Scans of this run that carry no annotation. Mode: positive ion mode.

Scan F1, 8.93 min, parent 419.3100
127.1058 49
149.0323 19
167.0387 4
245.0411 3
261.1844 3
275.0528 100
293.1830 47
297.1136 5
307.1131 3
317.2237 4
319.0747 3
342.8860 3
345.3232 3
359.3521 7
361.1490 8
375.1984 4
383.1522 4
387.2903 4
391.8732 4
401.2099 25
402.1532 12
403.2299 3

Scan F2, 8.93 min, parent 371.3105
93.0087 5
101.0584 18
105.0323 6
111.0426 31
116.9664 46
120.9802 5
128.9511 2
129.0529 22
134.9767 3
138.9907 10
147.0632 3
184.8535 4
195.0331 100
229.9207 2
244.9550 3
268.2595 30
268.9456 7
285.0040 7
310.9933 3
330.9177 3
361.9561 5

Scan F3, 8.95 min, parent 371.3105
111.0721 4
128.9680 21
147.0038 15
241.1453 28
259.1289 100
268.2718 16
329.0200 8
335.1915 3
353.1963 15
354.2148 3
355.0354 22

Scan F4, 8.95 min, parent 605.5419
93.0686 4
95.0843 42
97.0637 2
97.0999 21
107.0837 5
109.0997 32
111.1153 14
121.0995 20
123.1152 16
125.1311 2
135.1148 17
137.1300 7
149.1305 7
151.1455 4
153.1259 2
163.1459 4
165.1609 2
217.9284 2
247.2389 9
265.2485 21
267.2644 8
605.5411 100

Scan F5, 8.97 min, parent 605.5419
265.3220 61
267.2931 32
388.3308 27
460.9962 21
475.2144 23
485.1570 18
489.8849 19
494.2435 43
508.3286 25
519.9271 21
523.9438 20
545.1865 19
546.0486 30
547.3809 100
549.4661 27
561.2442 29
562.1368 38
584.0169 17
587.4185 80
588.3698 93
591.5377 17
597.1115 36

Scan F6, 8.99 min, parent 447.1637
259.0096 4
335.0399 10
391.1017 100
447.1631 23

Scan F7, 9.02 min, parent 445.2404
187.9209 7
205.9429 5
221.1530 3
307.3157 9
323.0828 5
342.8356 3
346.8260 9
361.0071 4
381.3439 5
384.1706 4
384.9575 30
387.2352 11
400.8087 20
402.8828 10
407.0152 4
412.0057 5
417.6591 7
419.0103 4
427.0652 37
428.2080 8
429.0781 100
436.8733 23

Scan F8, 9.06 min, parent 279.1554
149.0766 25
151.0909 5
155.0844 2
167.0423 14
173.2040 3
193.8319 3
205.0349 100
207.1824 3
219.0869 14
221.1813 6
223.1236 5
233.2419 4
234.9097 4
243.1504 9
247.2206 3
251.1323 6
261.1906 59

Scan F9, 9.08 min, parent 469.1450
184.0660 21
217.2252 10
226.1834 32
243.2091 33
371.2521 11
381.2663 10
384.1111 13
395.2481 11
397.0878 9
406.1894 8
408.3532 9
409.1523 59
424.2580 9
425.1074 24
427.0879 11
433.2412 9
434.4377 8
436.4409 9
441.3971 13
450.4208 67
451.3909 100
452.4612 10

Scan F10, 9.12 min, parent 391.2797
149.0213 100
161.0335 4
167.0316 13
335.0398 45

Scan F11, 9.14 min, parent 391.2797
113.0564 23
148.9350 74
166.9440 17
261.0801 17
279.0882 100
335.0633 3
373.0794 11

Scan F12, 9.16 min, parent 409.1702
198.9798 11
249.2440 8
273.3116 5
302.9408 7
307.2792 8
311.3029 9
321.3286 22
323.9939 13
327.2409 10
331.1714 10
349.0668 26
351.2346 25
353.0757 13
363.3420 10
365.4113 38
371.3882 5
373.2734 27
374.1920 7
377.3716 24
381.9378 10
391.2476 100
392.2868 67

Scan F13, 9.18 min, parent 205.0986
123.1664 25
133.0179 4
135.0688 17
146.9469 45
148.9478 37
159.2002 32
163.1248 17
164.0067 36
177.0706 5
187.1803 100
200.0276 20
202.1183 18

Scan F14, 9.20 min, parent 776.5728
184.1415 3
231.2313 2
289.2708 5
512.3256 2
575.4939 4
591.6960 100
635.8845 3
656.4905 4
689.6177 2
691.3635 7
694.7823 7
700.5525 6
716.1337 3
718.4216 2
733.2603 13
734.0565 5
740.3091 3
741.5402 7
754.5045 3
758.4020 47
759.4906 6
776.5741 38

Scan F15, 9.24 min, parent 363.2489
99.0672 29
149.0310 16
241.1455 6
247.0525 100
259.1407 2
265.1147 18
303.0999 3
317.3854 2
321.1256 2
327.2664 3
331.1375 3
336.8473 2
345.0493 31
346.0051 6

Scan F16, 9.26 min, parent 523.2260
100.9697 6
108.0430 100
194.9741 5
217.7854 6
320.2682 5
459.8709 6
481.1988 5
505.0940 11

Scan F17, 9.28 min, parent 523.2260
351.3076 4
382.9487 3
393.3015 3
401.1103 4
415.3890 4
425.1024 5
435.8586 10
438.0548 6
438.9126 4
449.2092 9
454.9403 3
459.6751 8
463.1353 23
465.1296 31
467.1952 4
478.9407 15
481.1152 4
488.1711 4
496.9239 8
505.0894 100
506.1887 18
514.0565 5

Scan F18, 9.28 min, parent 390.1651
95.0065 4
105.0323 6
123.9144 3
128.9520 6
129.9715 3
139.1573 3
149.0336 5
161.0340 15
164.9176 4
205.0983 11
239.0444 5
261.9132 3
276.7096 3
318.8595 5
333.1317 11
334.1347 22
335.0398 100
387.6607 3

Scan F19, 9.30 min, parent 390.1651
325.2231 18
329.2132 9
333.1270 3
334.0930 10
335.1464 4
346.1047 2
355.3216 3
372.1392 100
373.0876 30

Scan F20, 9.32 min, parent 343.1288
105.0110 21
221.1504 11
223.0613 48
231.1568 3
240.2129 100
325.1616 7

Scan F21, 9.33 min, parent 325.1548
105.0322 100
105.0684 5
107.0478 2
205.0982 50
219.1136 5
221.0927 7
265.9850 4
307.1439 2
325.1542 10

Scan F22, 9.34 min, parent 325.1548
105.0277 7
205.0326 100
219.0555 7
221.0303 22
265.0028 3
307.2013 11

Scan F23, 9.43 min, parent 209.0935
100.0879 6
103.0547 3
107.0648 3
112.0708 4
115.0805 4
121.0956 3
131.0347 30
137.1357 7
141.0259 6
149.1535 5
150.1341 4
151.1232 11
152.1041 7
153.1165 14
163.0705 27
165.1789 5
167.0613 9
168.0364 3
173.1377 13
181.0948 22
191.0919 100
193.0232 13

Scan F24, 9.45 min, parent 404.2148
221.1055 14
241.1706 9
270.1900 11
279.2269 9
282.1343 9
283.2643 13
284.0592 8
303.1805 12
311.0528 10
319.0048 25
326.1241 10
330.2643 13
341.0606 14
342.3477 22
360.8560 13
362.0560 12
363.0255 9
368.0942 14
369.2009 21
372.3570 12
386.4048 88
387.2325 100

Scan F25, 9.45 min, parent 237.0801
116.9664 87
134.9767 11
152.9868 3
191.0827 2
195.0331 100
209.0931 2
227.9218 3

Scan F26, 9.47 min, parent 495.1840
127.0137 10
175.0127 4
179.0441 10
181.0233 28
195.0389 10
209.0543 7
227.0436 5
231.0724 2
257.0538 3
283.1056 19
313.1153 50
329.1103 4
369.1771 89
383.0598 6
410.1732 4
439.1218 100
495.1828 73

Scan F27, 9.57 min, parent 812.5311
207.8996 82
454.3367 8
456.1091 2
543.4825 2
605.5902 79
607.0311 2
627.5869 97
628.4313 2
645.5566 9
660.4567 2
688.4324 3
714.6121 49
718.9543 2
725.5446 100
727.0321 5
768.6560 3
786.1758 2
794.4325 3
806.2350 7

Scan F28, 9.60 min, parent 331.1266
98.9830 5
101.0585 8
175.0129 100
181.0235 3
227.0432 7
231.0747 25
275.0639 21
331.1259 92

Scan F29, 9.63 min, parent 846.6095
490.4398 2
562.2702 8
564.2594 14
623.0333 3
639.7867 4
661.6245 100
662.2836 9
748.7810 3
758.4573 4
759.6482 9
761.0697 3
762.1847 3
784.1639 2
802.6368 2
818.5667 3
828.4182 5
829.4971 4
831.6190 4

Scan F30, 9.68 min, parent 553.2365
306.2925 7
389.4067 5
411.0838 8
419.2509 5
455.2643 6
456.1707 7
464.1330 6
469.1290 95
471.4294 7
490.0261 5
491.3152 6
493.2158 13
494.3517 19
495.2794 100
509.0110 13
511.0920 5
512.2565 21
517.0348 7
535.4156 54
536.2629 31
544.1569 10
547.1141 9

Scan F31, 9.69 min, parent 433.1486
91.0532 1
98.9830 5
133.0994 1
147.1148 11
151.0133 1
159.0781 1
161.1303 1
163.0132 2
181.0233 1
189.1609 2
208.9500 1
210.9468 1
215.0804 1
215.1398 3
223.0485 4
226.9834 1
244.9939 19
279.1104 4
321.0244 9
377.0865 13
433.1481 100

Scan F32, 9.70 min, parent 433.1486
159.0767 3
215.1327 11
223.0065 11
244.9545 15
271.2123 3
279.0893 34
320.9891 55
322.9145 9
335.2224 16
377.0966 100
377.9044 2
388.2318 8
433.1443 49

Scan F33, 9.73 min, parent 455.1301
223.1918 17
231.1927 10
258.7739 10
315.0702 15
323.2416 9
333.1222 10
335.2052 16
338.3434 7
367.2870 9
370.1441 21
375.2399 25
376.2804 9
381.1982 24
394.9444 17
397.2325 10
399.1858 6
411.3306 8
412.1950 7
423.4047 11
436.3055 21
437.3352 100
438.3284 21

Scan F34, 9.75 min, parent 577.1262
237.2351 15
341.1403 9
383.0959 24
478.1324 8
479.2788 8
489.9620 8
492.1337 8
493.1544 27
494.5818 13
501.3433 14
516.9794 12
519.3401 25
532.1254 8
533.4082 12
534.1224 15
536.0822 22
541.4616 22
542.3194 8
545.3281 12
559.3167 100
560.3556 17
569.1490 29

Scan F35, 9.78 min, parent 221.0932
123.0266 5
145.1021 5
147.0658 2
149.1085 7
152.9627 10
158.1079 4
161.0973 34
163.0670 17
165.1206 45
175.0901 8
177.0547 13
178.0156 5
179.9765 20
185.1003 14
193.1148 47
193.8692 3
203.1279 100

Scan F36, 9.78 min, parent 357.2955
91.0531 7
105.0321 66
105.0680 4
115.0374 43
133.0473 3
157.8594 3
215.1766 5
219.0764 4
221.1504 4
227.9224 15
247.1677 6
267.9637 37
275.1971 3
286.2980 3
287.0011 8
293.1290 4
311.1392 8
316.8534 100
326.8481 29
339.1274 4
341.0125 4

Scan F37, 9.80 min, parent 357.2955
115.0501 35
133.0551 23
213.0901 3
227.0806 17
235.1799 6
237.1733 3
245.1152 100
297.0591 6
311.3114 4
325.2127 2
339.1732 56
340.2575 10
341.0978 18

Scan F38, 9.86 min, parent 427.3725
101.0584 49
111.0425 100
129.0528 64
147.0631 5
185.1144 3
269.2073 6
309.3215 2
409.2226 27

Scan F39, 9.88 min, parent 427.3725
111.0757 3
129.0009 13
141.1610 2
268.1849 3
269.1302 100
287.1745 24
367.1161 12
409.2646 9
410.2364 5

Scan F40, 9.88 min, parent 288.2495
106.0848 100
177.0647 4
178.0682 10
227.1970 31
270.2387 4
288.2491 52

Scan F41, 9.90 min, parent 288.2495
88.0671 17
106.0600 100
177.0831 2
178.0287 4
226.2406 3
227.2321 40
228.1841 4
270.2946 33
271.1521 11

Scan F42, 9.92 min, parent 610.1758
128.1054 4
146.1157 3
147.0639 2
149.0426 17
167.0528 3
221.0809 29
239.0914 10
266.9945 4
281.0469 16
285.0055 26
299.0572 15
344.9715 4
355.0647 100
400.9787 12
415.0304 10
418.9885 5
489.0387 2

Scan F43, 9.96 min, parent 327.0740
91.0531 4
98.9829 4
105.0322 35
106.0354 1
129.0682 3
153.0678 1
171.0416 2
174.9896 1
205.0981 1
207.1143 3
229.0975 1
233.0330 3
249.0875 10
251.0430 1
309.1234 1
327.0734 100

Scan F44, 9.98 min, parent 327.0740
104.9373 83
128.8762 7
175.0038 5
205.0164 45
206.0532 8
207.0387 100
221.1641 3
222.0506 3
223.0772 8
228.2388 2
249.1046 30
250.8950 77
253.2075 7
267.0219 10
281.2301 4
282.1473 2
309.1173 33
310.3242 4

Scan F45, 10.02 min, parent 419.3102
103.1166 5
103.1208 6
117.0680 9
131.0685 6
149.0212 100
164.9154 6
167.0335 7
187.9998 8
189.0277 6
201.7923 5
245.0907 31
280.7896 6
301.1541 9
350.7486 6
358.3747 7
363.1086 29

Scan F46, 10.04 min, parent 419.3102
127.0627 34
148.9884 14
245.1744 5
265.3097 4
275.0539 100
293.1535 50
301.1776 7
331.0795 3
334.9882 3
359.2752 5
361.0932 6
363.0817 5
374.9500 3
383.2070 2
392.1850 3
401.1016 19
402.0462 10
402.9294 3
412.8732 2

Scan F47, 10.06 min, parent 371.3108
110.9998 2
129.0012 19
147.0005 16
195.0264 2
241.1038 24
249.1849 3
251.1734 2
259.1555 100
268.2777 16
286.9297 2
329.0471 9
335.1976 3
353.1715 16
354.1328 4
355.1327 26

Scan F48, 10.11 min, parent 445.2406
156.8855 3
243.2628 6
253.2947 4
308.3039 5
311.1633 5
340.9760 10
352.4311 7
354.3980 4
358.2859 3
359.9075 7
373.1444 6
383.3665 7
384.1245 9
385.0182 12
399.3330 18
401.0804 5
403.1081 10
417.4128 7
427.5154 31
428.3362 8
429.0034 100
436.8855 7

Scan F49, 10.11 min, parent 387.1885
175.0131 14
231.0750 7
275.0645 9
331.1263 100
387.1883 11

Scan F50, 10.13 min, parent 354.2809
103.0452 97
175.0407 100
336.3231 6
337.1965 56

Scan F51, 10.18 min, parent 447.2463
163.0494 4
165.0286 6
179.0322 6
222.7901 3
245.9975 3
259.0087 5
273.1273 3
297.1207 4
318.8521 4
335.0463 4
353.1827 50
356.8947 6
358.8943 21
391.1028 100
394.9595 3
407.7833 34
417.7813 6

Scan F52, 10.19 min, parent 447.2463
149.0027 5
177.1138 3
249.0627 3
289.0767 28
297.1163 4
307.1120 28
341.0891 2
353.2982 27
361.7917 6
364.9780 5
374.7820 2
376.4449 3
387.2191 16
388.4696 5
389.3330 10
391.1441 100
392.2433 3
408.3175 4
419.9395 3
429.2746 25
430.1477 8
431.1748 22

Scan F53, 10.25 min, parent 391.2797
71.0680 5
113.0065 25
114.0444 12
148.9308 81
149.9005 45
166.9772 17
168.0354 3
234.7540 4
260.0207 5
261.1595 12
262.1484 19
270.1935 3
272.3351 4
279.1554 46
280.1507 100
332.2418 3
337.0320 18
350.8370 3
358.3315 3
374.1917 40
375.2139 16
383.7401 5

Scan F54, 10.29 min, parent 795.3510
267.3203 4
409.2323 100
455.3793 10
538.3145 12
568.3468 4
575.2521 5
581.2013 4
594.1962 10
633.2010 5
643.4525 10
666.4928 10
683.1340 9
697.8076 8
710.1389 20
722.2600 8
723.3424 5
732.8523 9
733.9966 13
735.2661 13
736.9749 6
760.4034 12
777.6630 9

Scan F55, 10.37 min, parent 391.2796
71.0846 6
113.0833 24
148.9525 81
166.9700 18
261.0039 25
279.1106 100
373.1598 8

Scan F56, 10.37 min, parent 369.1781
149.0211 2
175.0128 4
257.0534 11
313.1154 100
327.0731 24
369.1768 9

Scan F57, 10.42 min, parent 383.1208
105.0323 4
105.9117 4
109.0995 7
112.1053 3
136.9296 3
155.1029 4
182.8180 3
183.0345 4
218.7778 4
224.9362 3
247.0691 100
247.2391 7
260.0452 4
294.9382 4
303.2645 3
318.8514 9
327.0704 8
340.9610 4

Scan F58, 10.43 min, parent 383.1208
247.0306 100
261.1384 43
263.0102 8
295.2530 2
322.9856 4
325.2693 10
337.2204 3
338.9167 4
341.0695 3
347.3528 3
365.2813 21

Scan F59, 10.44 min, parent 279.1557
95.0842 38
105.0321 71
109.0998 31
121.0995 17
123.0789 14
123.1153 36
135.1145 13
137.0942 33
139.1100 22
147.1140 14
149.0210 100
149.1305 20
159.0777 18
179.0323 20
219.2101 13
221.1856 12
223.1205 16
243.2073 23
255.9094 20
261.1812 14
261.2171 66
262.0785 16

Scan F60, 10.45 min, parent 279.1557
147.1187 3
149.1014 16
149.9502 3
157.0227 4
159.1026 3
163.1261 3
165.2151 7
167.1643 6
179.1013 6
183.1993 5
187.0941 5
193.1505 5
195.1386 3
205.1179 100
209.2350 4
219.0556 6
223.1434 8
233.1664 4
236.0300 3
237.1430 5
251.2003 4
261.1780 44

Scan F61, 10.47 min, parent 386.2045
95.0749 4
97.1035 4
101.1137 4
105.0320 100
107.0043 4
119.9314 4
123.0657 3
128.0948 4
128.9515 4
158.0693 5
185.0432 4
247.1097 7
269.1116 4
282.1438 3
297.2366 10
313.1106 9
325.1199 7

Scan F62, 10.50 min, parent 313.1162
91.0531 1
105.0321 5
107.0477 1
111.0425 1
115.0526 1
129.0527 1
129.0682 2
147.0786 1
149.0213 1
175.0128 32
183.0982 1
193.0983 10
227.0432 21
231.0743 1
257.0535 40
267.1124 1
271.1634 1
283.1058 2
313.1155 100

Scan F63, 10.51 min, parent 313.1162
83.0651 30
147.1075 2
174.9668 20
183.1430 7
193.1036 17
205.0123 17
227.0265 7
231.0873 7
239.0006 6
253.2851 9
257.0415 100
267.1377 8
271.2689 11
283.1645 4
295.1689 22

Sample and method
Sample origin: Homo sapiens
Instrument: LTQ Orbitrap Velos
Extract: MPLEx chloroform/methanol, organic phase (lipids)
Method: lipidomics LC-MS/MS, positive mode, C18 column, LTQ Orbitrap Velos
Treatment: pandemic H1N1 influenza virus (Cal04)
Strain: Calu-3
Time: 48 h
Material: cultured lung cells, lipid extract
Study: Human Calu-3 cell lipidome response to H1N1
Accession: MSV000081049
